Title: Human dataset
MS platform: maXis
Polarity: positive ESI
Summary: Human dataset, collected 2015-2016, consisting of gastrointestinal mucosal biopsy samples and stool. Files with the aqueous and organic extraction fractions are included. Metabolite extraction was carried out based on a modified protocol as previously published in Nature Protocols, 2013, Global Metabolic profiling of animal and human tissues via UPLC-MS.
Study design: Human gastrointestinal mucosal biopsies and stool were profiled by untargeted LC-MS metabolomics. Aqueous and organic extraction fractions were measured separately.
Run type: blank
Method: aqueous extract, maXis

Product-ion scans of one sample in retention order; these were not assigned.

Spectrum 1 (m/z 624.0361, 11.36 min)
m/e:
331.9514; 351.9607; 393.9698; 413.9734; 415.9701; 455.9839; 475.9937; 477.9881; 540.0048; 558.0164; 622.0293; 624.0329
Intensity:
2; 2; 4; 2; 2; 2; 3; 8; 14; 5; 100; 3

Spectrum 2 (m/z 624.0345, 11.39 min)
m/e:
331.9535; 393.9696; 413.9754; 455.9882; 475.9953; 477.9871; 540.0042; 541.0089; 558.0146; 622.0288; 624.0322
Intensity:
3; 3; 2; 3; 4; 5; 15; 2; 4; 100; 3

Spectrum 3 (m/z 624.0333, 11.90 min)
m/e:
331.9532; 393.9696; 413.9766; 455.9858; 475.9935; 477.9877; 540.0043; 558.0148; 622.0287; 624.0328
Intensity:
2; 2; 2; 4; 3; 6; 13; 6; 100; 2

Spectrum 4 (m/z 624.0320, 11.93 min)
m/e:
331.9527; 393.9694; 413.9753; 415.9719; 455.9834; 475.9942; 477.9877; 540.0048; 541.0082; 558.0151; 622.0284; 624.0317
Intensity:
2; 4; 3; 2; 2; 4; 6; 13; 2; 5; 100; 3

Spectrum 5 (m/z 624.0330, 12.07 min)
m/e:
331.9535; 393.9695; 413.9743; 415.9723; 455.9862; 475.9917; 477.9882; 540.0043; 541.0062; 558.0142; 622.0287; 624.0325
Intensity:
2; 3; 3; 2; 3; 4; 5; 13; 2; 4; 100; 3

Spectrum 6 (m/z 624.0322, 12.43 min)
m/e:
393.9686; 413.9738; 455.9856; 475.9908; 477.9877; 540.0042; 558.0136; 622.0287; 624.0328
Intensity:
3; 2; 3; 3; 5; 13; 4; 100; 2

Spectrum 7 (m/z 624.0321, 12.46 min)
m/e:
393.9699; 413.9748; 455.9852; 475.9920; 477.9886; 540.0046; 558.0144; 622.0285; 624.0297
Intensity:
3; 2; 3; 3; 5; 13; 4; 100; 2

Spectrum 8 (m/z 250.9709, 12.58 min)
m/e:
98.9913; 113.9631; 114.9564; 115.9595; 116.9613; 133.9690; 147.9239; 150.9028; 152.9550; 163.9187; 167.9126; 168.9243; 170.9571; 180.8869; 185.9239; 187.9239; 191.9455; 208.9115
Intensity:
10; 31; 9; 100; 24; 29; 10; 12; 10; 12; 9; 10; 9; 13; 9; 10; 9; 11

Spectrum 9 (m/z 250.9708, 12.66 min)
m/e:
105.0033; 111.9780; 113.9647; 115.9268; 115.9583; 116.9627; 127.9410; 129.9387; 131.9929; 133.9697; 149.0841; 167.9195; 168.9288; 172.9316; 190.9335; 205.8656; 223.8929; 240.9057
Intensity:
9; 8; 12; 12; 100; 8; 10; 19; 8; 37; 11; 15; 7; 9; 7; 7; 8; 8

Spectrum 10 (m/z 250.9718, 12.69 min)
m/e:
97.9655; 113.9616; 115.9590; 132.9722; 133.9685; 141.9603; 142.9592; 150.9418; 152.0649; 152.9216; 152.9490; 183.8585; 185.9201; 188.9854; 190.9306; 198.8755; 207.8870; 238.0541
Intensity:
6; 16; 100; 6; 38; 7; 7; 7; 8; 7; 7; 7; 11; 8; 7; 7; 8; 7

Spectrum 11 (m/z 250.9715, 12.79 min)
m/e:
98.9635; 113.9624; 115.9589; 116.9584; 117.9594; 132.9034; 132.9446; 133.9712; 163.0240; 167.9160; 170.9142; 177.9102; 178.9218; 185.9322; 187.9211; 204.9226; 204.9567; 216.9079
Intensity:
7; 7; 100; 9; 9; 6; 7; 26; 9; 7; 6; 7; 6; 11; 7; 7; 6; 8

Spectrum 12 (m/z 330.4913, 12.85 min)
m/e:
162.8794; 172.8617; 190.8724; 200.8688; 201.8706; 202.8700; 205.8742; 208.8819; 217.8722; 220.8835; 226.8903; 227.8904; 229.8715; 236.8755; 246.8596; 247.8620; 254.8893; 264.8718
Intensity:
16; 69; 100; 30; 21; 20; 15; 40; 31; 23; 46; 14; 19; 18; 37; 22; 19; 48

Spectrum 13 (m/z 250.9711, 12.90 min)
m/e:
95.9748; 107.8497; 113.9622; 114.9509; 115.9583; 117.9604; 133.9681; 140.0014; 146.9223; 147.9940; 151.9473; 167.9226; 175.9062; 180.9181; 184.9357; 190.9334; 208.9777; 224.9204
Intensity:
11; 13; 23; 11; 100; 11; 41; 10; 12; 10; 12; 17; 11; 13; 16; 11; 11; 12

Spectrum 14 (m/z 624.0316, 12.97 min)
m/e:
393.9689; 413.9749; 455.9847; 475.9919; 477.9866; 540.0045; 558.0142; 622.0290; 624.0307
Intensity:
3; 2; 3; 3; 5; 11; 4; 100; 2

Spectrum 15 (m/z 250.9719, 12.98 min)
m/e:
68.1023; 113.9641; 114.9807; 115.9588; 116.9544; 131.9724; 133.9666; 164.9690; 165.0431; 167.9144; 174.8979; 176.9465; 177.9077; 178.9198; 193.9807; 216.9051; 227.9476; 236.8749
Intensity:
8; 15; 7; 100; 8; 11; 25; 8; 7; 14; 8; 10; 7; 10; 7; 8; 7; 8

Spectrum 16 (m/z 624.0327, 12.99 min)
m/e:
393.9691; 413.9746; 415.9707; 455.9857; 475.9919; 477.9883; 540.0040; 558.0140; 622.0283; 624.0314
Intensity:
3; 2; 2; 3; 3; 5; 15; 4; 100; 2

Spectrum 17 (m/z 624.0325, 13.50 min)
m/e:
331.9521; 393.9699; 413.9762; 415.9713; 455.9836; 475.9918; 477.9874; 540.0049; 558.0147; 622.0288; 624.0322
Intensity:
2; 3; 2; 2; 3; 4; 6; 13; 4; 100; 2

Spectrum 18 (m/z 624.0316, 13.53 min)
m/e:
393.9686; 413.9750; 415.9706; 455.9855; 475.9930; 477.9874; 540.0043; 558.0145; 622.0283; 624.0312
Intensity:
4; 2; 2; 3; 3; 5; 12; 5; 100; 2

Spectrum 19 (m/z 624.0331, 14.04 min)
m/e:
331.9520; 393.9699; 413.9770; 415.9699; 455.9869; 475.9926; 477.9881; 540.0055; 541.0046; 558.0154; 622.0287; 624.0324
Intensity:
3; 4; 3; 3; 4; 4; 6; 14; 2; 6; 100; 2

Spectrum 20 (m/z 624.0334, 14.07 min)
m/e:
331.9518; 393.9692; 413.9746; 415.9703; 455.9869; 475.9943; 477.9880; 540.0052; 541.0074; 558.0155; 622.0287; 624.0312
Intensity:
2; 4; 3; 3; 4; 4; 6; 14; 2; 4; 100; 3

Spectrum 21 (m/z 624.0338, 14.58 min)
m/e:
269.9342; 331.9523; 351.9608; 393.9685; 415.9737; 455.9857; 475.9903; 477.9872; 540.0048; 541.0077; 558.0157; 622.0289; 624.0313
Intensity:
2; 3; 2; 5; 3; 4; 5; 6; 17; 2; 7; 100; 3

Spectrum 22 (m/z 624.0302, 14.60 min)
m/e:
331.9505; 393.9693; 413.9762; 415.9722; 455.9865; 475.9945; 477.9872; 540.0062; 558.0145; 622.0282; 624.0353
Intensity:
2; 3; 3; 3; 3; 3; 6; 14; 4; 100; 3

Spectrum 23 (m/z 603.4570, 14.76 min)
m/e:
74.0608; 125.1000; 176.0052; 209.0947; 231.1242; 246.8907; 257.9151; 273.1181; 308.0071; 310.1844; 341.3103; 347.2115; 379.2475; 398.7076; 462.9643; 514.6755; 560.1726; 603.4553
Intensity:
7; 11; 9; 8; 9; 8; 10; 8; 8; 9; 10; 9; 8; 8; 9; 10; 8; 100

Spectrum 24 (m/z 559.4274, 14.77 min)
m/e:
163.1346; 219.1822; 221.8744; 241.0442; 274.9379; 281.1928; 293.2087; 301.2086; 321.2786; 335.2703; 341.3066; 368.1422; 377.0055; 382.2459; 455.1277; 457.8373; 478.9512; 559.4299
Intensity:
8; 8; 8; 8; 7; 10; 8; 9; 9; 8; 7; 8; 8; 8; 10; 7; 8; 100

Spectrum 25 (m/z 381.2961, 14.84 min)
m/e:
57.0596; 91.0522; 133.0984; 135.1146; 153.1258; 157.0220; 163.1499; 165.1622; 177.0669; 186.2192; 189.0073; 199.2009; 214.2506; 226.2142; 303.3011; 321.3158; 338.3352; 381.2935
Intensity:
55; 75; 41; 43; 43; 42; 67; 42; 42; 42; 72; 44; 72; 56; 78; 100; 68; 72

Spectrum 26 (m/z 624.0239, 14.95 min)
m/e:
331.9455; 393.9638; 413.9686; 415.9628; 455.9786; 475.9845; 477.9795; 539.9957; 540.9982; 558.0049; 622.0184; 624.0230
Intensity:
2; 6; 3; 4; 4; 4; 7; 15; 2; 4; 100; 4

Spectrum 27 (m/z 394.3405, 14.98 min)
m/e:
127.0801; 132.0966; 134.0939; 135.0967; 169.0000; 172.9613; 177.1112; 181.0615; 184.9796; 189.0063; 241.0730; 257.1183; 282.2241; 283.2168; 323.1516; 324.2554; 337.1212; 394.3406
Intensity:
3; 3; 24; 5; 3; 3; 3; 4; 4; 3; 3; 3; 3; 3; 3; 3; 3; 100

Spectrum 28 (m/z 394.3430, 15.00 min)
m/e:
97.1070; 99.9483; 106.0612; 116.9795; 134.0943; 135.1004; 140.0014; 158.9960; 162.1335; 174.9874; 189.0007; 235.0291; 252.1711; 322.2460; 323.2539; 324.2596; 392.3086; 394.3430
Intensity:
2; 2; 2; 3; 13; 3; 3; 2; 2; 3; 2; 2; 2; 3; 7; 3; 2; 100

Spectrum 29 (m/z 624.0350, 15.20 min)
m/e:
331.9517; 393.9702; 413.9724; 415.9772; 455.9849; 475.9934; 477.9866; 540.0057; 541.0121; 558.0144; 622.0291; 624.0356
Intensity:
2; 5; 4; 3; 5; 4; 5; 14; 2; 5; 100; 3

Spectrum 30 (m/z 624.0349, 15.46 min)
m/e:
351.9572; 393.9684; 413.9768; 415.9725; 455.9853; 475.9937; 477.9862; 540.0051; 541.0073; 558.0150; 622.0293; 624.0339
Intensity:
2; 3; 2; 3; 3; 4; 8; 14; 3; 7; 100; 3

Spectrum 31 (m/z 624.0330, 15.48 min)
m/e:
331.9507; 351.9595; 393.9702; 413.9718; 415.9707; 455.9896; 475.9940; 477.9871; 540.0046; 541.0049; 558.0151; 622.0287; 624.0319
Intensity:
4; 2; 5; 3; 3; 4; 4; 7; 13; 2; 5; 100; 3

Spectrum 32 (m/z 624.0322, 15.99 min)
m/e:
331.9533; 393.9709; 413.9740; 415.9709; 455.9858; 475.9926; 477.9883; 540.0045; 541.0079; 558.0143; 622.0292; 624.0320
Intensity:
2; 3; 3; 2; 3; 3; 6; 15; 2; 4; 100; 3

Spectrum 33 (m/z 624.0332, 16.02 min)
m/e:
393.9703; 413.9753; 415.9707; 455.9862; 475.9926; 477.9881; 540.0049; 541.0063; 558.0153; 622.0292; 624.0335
Intensity:
5; 3; 2; 4; 4; 6; 16; 2; 6; 100; 3

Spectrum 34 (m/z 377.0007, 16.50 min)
m/e:
115.9588; 140.0366; 176.9913; 204.8875; 205.0213; 214.0367; 219.8955; 245.9050; 248.9103; 270.1082; 284.9150; 285.9493; 288.9691; 291.0137; 295.1889; 313.1978; 335.1671; 337.2051
Intensity:
100; 18; 19; 19; 18; 18; 23; 17; 18; 18; 20; 18; 17; 23; 17; 20; 29; 19

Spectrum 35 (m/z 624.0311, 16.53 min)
m/e:
331.9517; 393.9687; 455.9850; 475.9920; 477.9878; 540.0042; 558.0132; 622.0288; 624.0325
Intensity:
2; 3; 3; 3; 5; 14; 4; 100; 3

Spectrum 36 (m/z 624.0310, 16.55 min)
m/e:
393.9692; 413.9751; 455.9850; 475.9917; 477.9871; 540.0048; 558.0148; 622.0283; 624.0302
Intensity:
3; 2; 2; 4; 5; 12; 5; 100; 2

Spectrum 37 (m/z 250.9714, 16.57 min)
m/e:
113.9634; 115.9585; 116.9615; 133.9698; 145.0177; 151.9792; 164.0384; 167.9180; 172.9265; 176.9279; 176.9861; 178.9222; 188.9643; 196.1517; 203.0092; 203.9364; 219.0033; 223.8960
Intensity:
12; 100; 12; 27; 9; 10; 7; 21; 8; 8; 9; 7; 8; 7; 7; 10; 7; 9

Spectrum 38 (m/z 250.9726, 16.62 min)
m/e:
104.1049; 113.9605; 114.9641; 115.8712; 115.9602; 117.9595; 133.9687; 143.8590; 167.9141; 168.9259; 178.9198; 186.9958; 190.8647; 201.8722; 203.9374; 222.9036; 227.0899; 244.7872
Intensity:
10; 16; 9; 10; 100; 10; 19; 9; 13; 9; 9; 9; 9; 11; 10; 17; 13; 10

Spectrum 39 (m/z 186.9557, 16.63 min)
m/e:
96.9650; 97.9680; 98.9645; 98.9853; 100.9308; 100.9546; 101.9332; 104.0198; 116.9711; 118.9413; 118.9648; 120.9783; 128.9386; 131.9773; 132.9310; 136.9487; 156.9846; 164.9000
Intensity:
10; 40; 12; 9; 100; 9; 14; 9; 11; 24; 15; 10; 14; 10; 9; 14; 9; 11

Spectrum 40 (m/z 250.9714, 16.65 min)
m/e:
113.9625; 115.9593; 116.9725; 132.9034; 133.9721; 144.9196; 149.9063; 156.8850; 166.9408; 167.9119; 168.0625; 170.9585; 185.9236; 198.8783; 198.9344; 211.9827; 226.9552; 227.9115
Intensity:
23; 100; 10; 8; 8; 10; 9; 8; 8; 10; 7; 9; 8; 8; 7; 8; 10; 10

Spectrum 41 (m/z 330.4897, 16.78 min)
m/e:
128.8713; 146.8813; 162.8777; 172.8614; 180.8927; 190.8715; 200.8664; 201.8626; 202.8703; 208.8813; 218.8684; 226.8909; 227.8988; 228.8801; 236.8761; 246.8597; 254.8884; 264.8712
Intensity:
16; 16; 21; 41; 18; 100; 23; 26; 35; 28; 15; 24; 17; 17; 15; 16; 24; 22

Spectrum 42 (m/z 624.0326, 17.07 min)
m/e:
393.9673; 415.9712; 455.9876; 475.9923; 477.9864; 540.0047; 558.0144; 622.0284; 624.0317
Intensity:
3; 2; 3; 3; 5; 11; 4; 100; 3

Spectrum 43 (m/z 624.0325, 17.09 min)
m/e:
393.9686; 413.9753; 455.9861; 475.9917; 477.9872; 540.0043; 558.0142; 622.0289; 624.0317
Intensity:
3; 2; 3; 3; 5; 13; 4; 100; 2

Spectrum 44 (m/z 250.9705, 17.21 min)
m/e:
115.9592; 125.0237; 132.9447; 133.9720; 144.9005; 167.9197; 168.0264; 168.9811; 172.9239; 185.9290; 190.9318; 207.9014; 208.9431; 213.0462; 224.9293; 226.9941; 229.0743; 247.8258
Intensity:
100; 10; 9; 20; 13; 11; 9; 9; 9; 11; 9; 10; 9; 10; 11; 12; 10; 9

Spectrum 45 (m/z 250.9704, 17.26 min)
m/e:
61.0259; 113.9874; 115.9587; 116.9582; 125.9791; 133.9706; 149.9051; 151.9792; 174.9058; 185.9236; 191.0626; 192.8859; 192.9301; 193.7676; 198.9289; 208.9519; 215.9372; 216.9022
Intensity:
9; 8; 100; 14; 9; 24; 8; 8; 8; 13; 8; 7; 8; 8; 8; 8; 7; 8

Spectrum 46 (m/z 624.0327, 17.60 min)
m/e:
393.9698; 413.9745; 415.9718; 455.9856; 475.9924; 477.9880; 540.0045; 541.0068; 558.0157; 622.0292; 624.0337
Intensity:
4; 2; 2; 3; 3; 6; 13; 2; 5; 100; 3

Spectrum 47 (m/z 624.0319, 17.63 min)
m/e:
393.9681; 413.9753; 415.9718; 455.9866; 475.9921; 477.9874; 540.0038; 558.0151; 622.0284; 624.0319
Intensity:
4; 2; 2; 3; 4; 6; 15; 4; 100; 3

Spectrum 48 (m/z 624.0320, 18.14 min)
m/e:
393.9689; 413.9759; 415.9710; 455.9850; 475.9917; 477.9881; 540.0048; 558.0150; 622.0287; 624.0298
Intensity:
4; 3; 2; 3; 4; 6; 13; 6; 100; 2

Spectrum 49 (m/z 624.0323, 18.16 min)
m/e:
331.9525; 393.9710; 413.9770; 455.9854; 475.9914; 477.9883; 540.0056; 558.0154; 622.0289; 624.0331
Intensity:
3; 4; 3; 4; 5; 7; 15; 6; 100; 3

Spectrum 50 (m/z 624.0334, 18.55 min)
m/e:
331.9541; 393.9689; 413.9761; 415.9740; 455.9862; 475.9921; 477.9885; 540.0048; 541.0068; 558.0185; 622.0289; 624.0337
Intensity:
3; 3; 2; 3; 3; 4; 6; 13; 3; 6; 100; 3

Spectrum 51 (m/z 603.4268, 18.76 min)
m/e:
91.0501; 142.0092; 159.0851; 169.0316; 174.0038; 178.1104; 183.0601; 197.0754; 216.1367; 327.1873; 342.7685; 349.1797; 453.3567; 480.0475; 484.7409; 569.6807; 579.0657; 603.4272
Intensity:
8; 8; 7; 7; 8; 7; 8; 8; 8; 8; 9; 7; 8; 7; 9; 8; 8; 100

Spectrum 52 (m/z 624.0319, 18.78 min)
m/e:
393.9697; 413.9756; 415.9702; 455.9862; 475.9921; 477.9872; 540.0038; 541.0073; 558.0146; 622.0286; 624.0344
Intensity:
4; 2; 2; 3; 2; 6; 17; 3; 5; 100; 3

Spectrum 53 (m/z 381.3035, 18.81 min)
m/e:
125.0576; 135.1225; 149.1357; 159.1174; 174.1350; 190.0241; 213.0568; 213.1294; 213.9951; 214.2578; 252.1625; 270.2998; 281.1213; 286.8979; 302.8132; 321.2034; 343.2176; 381.3026
Intensity:
70; 63; 55; 48; 49; 47; 65; 68; 62; 71; 48; 53; 56; 54; 58; 70; 52; 100

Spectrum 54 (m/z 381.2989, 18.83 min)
m/e:
107.0882; 108.0799; 109.0949; 111.0788; 113.0184; 135.1276; 155.0419; 171.9726; 199.0274; 203.1810; 209.1308; 214.2545; 230.2241; 242.2880; 245.9446; 268.8177; 338.3424; 381.2988
Intensity:
23; 25; 20; 20; 21; 22; 19; 20; 21; 19; 26; 55; 21; 20; 21; 20; 25; 100

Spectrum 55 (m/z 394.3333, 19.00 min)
m/e:
53.0440; 97.0618; 99.0241; 115.9608; 134.0921; 135.0974; 149.0205; 156.9703; 170.9901; 173.0101; 174.9837; 187.1673; 195.0718; 319.1561; 322.2428; 323.2493; 331.1686; 394.3329
Intensity:
3; 3; 3; 4; 15; 4; 3; 3; 4; 3; 3; 3; 3; 3; 4; 6; 3; 100

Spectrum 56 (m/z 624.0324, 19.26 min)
m/e:
331.9522; 393.9676; 413.9759; 415.9732; 455.9867; 475.9919; 477.9894; 540.0057; 541.0067; 558.0146; 622.0285; 624.0308
Intensity:
3; 6; 3; 2; 2; 6; 6; 17; 2; 5; 100; 3

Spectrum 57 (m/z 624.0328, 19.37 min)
m/e:
331.9523; 351.9598; 393.9700; 413.9778; 415.9716; 455.9849; 475.9931; 477.9884; 540.0045; 558.0160; 622.0287; 624.0334
Intensity:
2; 2; 5; 2; 3; 2; 6; 8; 16; 6; 100; 3

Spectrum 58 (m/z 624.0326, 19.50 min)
m/e:
331.9534; 393.9685; 413.9762; 415.9713; 455.9875; 457.9789; 475.9932; 477.9870; 540.0055; 541.0068; 558.0163; 622.0295; 624.0323
Intensity:
3; 5; 2; 3; 3; 2; 4; 6; 15; 2; 6; 100; 3

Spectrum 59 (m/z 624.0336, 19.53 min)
m/e:
289.9407; 331.9536; 393.9713; 413.9751; 415.9701; 455.9872; 475.9930; 477.9883; 540.0049; 541.0076; 558.0154; 622.0294; 624.0314
Intensity:
2; 2; 4; 3; 3; 4; 4; 6; 15; 2; 4; 100; 3
